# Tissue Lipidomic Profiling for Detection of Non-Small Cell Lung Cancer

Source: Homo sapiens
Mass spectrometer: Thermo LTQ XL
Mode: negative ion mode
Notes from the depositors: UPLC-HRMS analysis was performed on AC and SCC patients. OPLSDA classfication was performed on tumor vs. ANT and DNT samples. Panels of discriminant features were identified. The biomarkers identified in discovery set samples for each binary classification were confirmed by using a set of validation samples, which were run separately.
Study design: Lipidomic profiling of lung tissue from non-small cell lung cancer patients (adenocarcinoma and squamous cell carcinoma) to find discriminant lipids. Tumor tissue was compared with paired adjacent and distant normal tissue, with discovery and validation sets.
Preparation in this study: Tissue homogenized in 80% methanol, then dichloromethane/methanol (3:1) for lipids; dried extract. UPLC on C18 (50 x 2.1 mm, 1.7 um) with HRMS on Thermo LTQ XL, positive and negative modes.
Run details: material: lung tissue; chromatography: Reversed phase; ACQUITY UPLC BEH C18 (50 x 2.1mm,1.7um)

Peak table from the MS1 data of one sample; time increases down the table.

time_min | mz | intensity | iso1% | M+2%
0.64 | 210.077 | 2.8e5 | - | -
0.64 | 239.129 | 2.6e5 | - | -
0.64 | 199.092 | 2.5e5 | - | -
0.64 | 370.277 | 1.8e5 | - | -
0.64 | 207.050 | 1.6e5 | - | -
0.64 | 445.054 | 1.5e5 | - | -
0.66 | 362.051 | 4.4e5 | - | -
0.66 | 726.104 | 3.5e5 | - | -
0.66 | 244.137 | 2.8e5 | - | -
0.66 | 290.037 | 2.6e5 | - | -
0.66 | 450.927 | 1.9e5 | - | -
0.66 | 452.924 | 1.6e5 | - | -
0.66 | 533.106 | 1.4e5 | - | -
0.66 | 322.210 | 1.4e5 | - | -
0.66 | 216.135 | 8.9e4 | - | -
0.70 | 387.287 | 3.3e5 | - | -
0.70 | 297.153 | 3.1e5 | - | -
0.70 | 333.136 | 1.4e5 | - | -
0.70 | 145.097 | 1.3e5 | - | -
0.70 | 156.998 | 1.3e5 | - | -
0.70 | 173.025 | 8.7e4 | - | -
0.70 | 225.099 | 7.1e4 | - | -
0.73 | 643.290 | 5.0e5 | 32 | -
0.73 | 612.958 | 4.6e5 | - | -
0.73 | 644.011 | 3.4e5 | - | -
0.73 | 569.273 | 3.0e5 | - | -
0.73 | 568.268 | 2.9e5 | - | -
0.73 | 429.301 | 2.5e5 | - | -
0.73 | 425.081 | 2.0e5 | - | -
0.73 | 646.011 | 1.8e5 | - | -
0.73 | 335.223 | 1.6e5 | - | -
0.73 | 203.004 | 1.3e5 | - | -
0.73 | 784.152 | 9.6e4 | - | -
0.73 | 579.028 | 8.2e4 | - | -
0.73 | 285.207 | 7.9e4 | - | -
0.76 | 233.154 | 5.5e5 | - | -
0.76 | 544.268 | 3.1e5 | - | -
0.76 | 498.263 | 2.5e5 | - | -
0.76 | 687.277 | 2.2e5 | - | -
0.76 | 703.251 | 1.4e5 | - | -
0.76 | 226.996 | 1.3e5 | - | -
0.76 | 247.170 | 1.2e5 | - | -
0.76 | 311.223 | 1.1e5 | - | -
0.79 | 219.046 | 4.8e5 | - | -
0.79 | 645.306 | 3.9e5 | 27 | -
0.79 | 531.273 | 3.4e5 | - | -
0.79 | 227.201 | 2.4e5 | - | -
0.79 | 520.268 | 2.1e5 | - | -
0.79 | 157.871 | 1.1e5 | - | -
0.79 | 130.982 | 1.0e5 | - | -
0.79 | 248.029 | 7.9e4 | - | -
0.83 | 249.149 | 5.8e5 | - | -
0.83 | 441.253 | 4.4e5 | - | -
0.83 | 378.286 | 3.7e5 | 21 | -
0.83 | 271.228 | 3.5e5 | - | -
0.83 | 612.331 | 3.3e5 | 44 | -
0.83 | 460.328 | 2.1e5 | - | -
0.83 | 570.284 | 1.8e5 | - | -
0.83 | 253.217 | 1.4e5 | - | -
0.83 | 236.028 | 1.1e5 | - | -
0.83 | 369.121 | 1.1e5 | - | -
0.83 | 313.239 | 8.8e4 | - | -
0.83 | 241.181 | 7.7e4 | - | -
0.83 | 209.083 | 7.0e4 | - | -
0.83 | 317.051 | 6.7e4 | - | -
0.83 | 142.050 | 5.5e4 | - | -
0.85 | 250.145 | 5.1e5 | - | -
0.85 | 493.137 | 2.7e5 | - | -
0.85 | 297.244 | 1.8e5 | - | -
0.85 | 694.945 | 1.5e5 | - | -
0.85 | 546.285 | 1.4e5 | - | -
0.85 | 486.344 | 1.4e5 | - | -
0.85 | 424.248 | 1.2e5 | - | -
0.85 | 218.051 | 1.1e5 | - | -
0.85 | 582.342 | 1.1e5 | - | -
0.85 | 250.045 | 7.4e4 | - | -
0.85 | 156.030 | 5.6e4 | - | -
0.87 | 626.957 | 3.6e5 | - | -
0.87 | 580.952 | 3.4e5 | - | -
0.87 | 552.273 | 3.1e5 | - | -
0.87 | 145.051 | 3.0e5 | - | -
0.87 | 533.289 | 1.5e5 | - | -
0.87 | 125.899 | 1.3e5 | - | -
0.87 | 138.859 | 7.0e4 | - | -
0.90 | 647.321 | 3.1e5 | - | -
0.90 | 557.289 | 2.7e5 | - | -
0.90 | 801.406 | 2.1e5 | - | -
0.90 | 614.347 | 1.9e5 | 35 | -
0.90 | 353.212 | 1.7e5 | - | -
0.90 | 319.228 | 1.6e5 | - | -
0.90 | 343.206 | 1.3e5 | - | -
0.90 | 401.143 | 1.2e5 | - | -
0.90 | 162.066 | 1.1e5 | - | -
0.90 | 403.139 | 1.0e5 | - | -
0.90 | 224.057 | 9.7e4 | - | -
0.90 | 378.089 | 8.9e4 | - | -
0.90 | 728.946 | 8.2e4 | - | -
0.90 | 632.319 | 7.8e4 | - | -
0.93 | 526.315 | 5.4e5 | 25 | -
0.93 | 785.410 | 4.4e5 | - | -
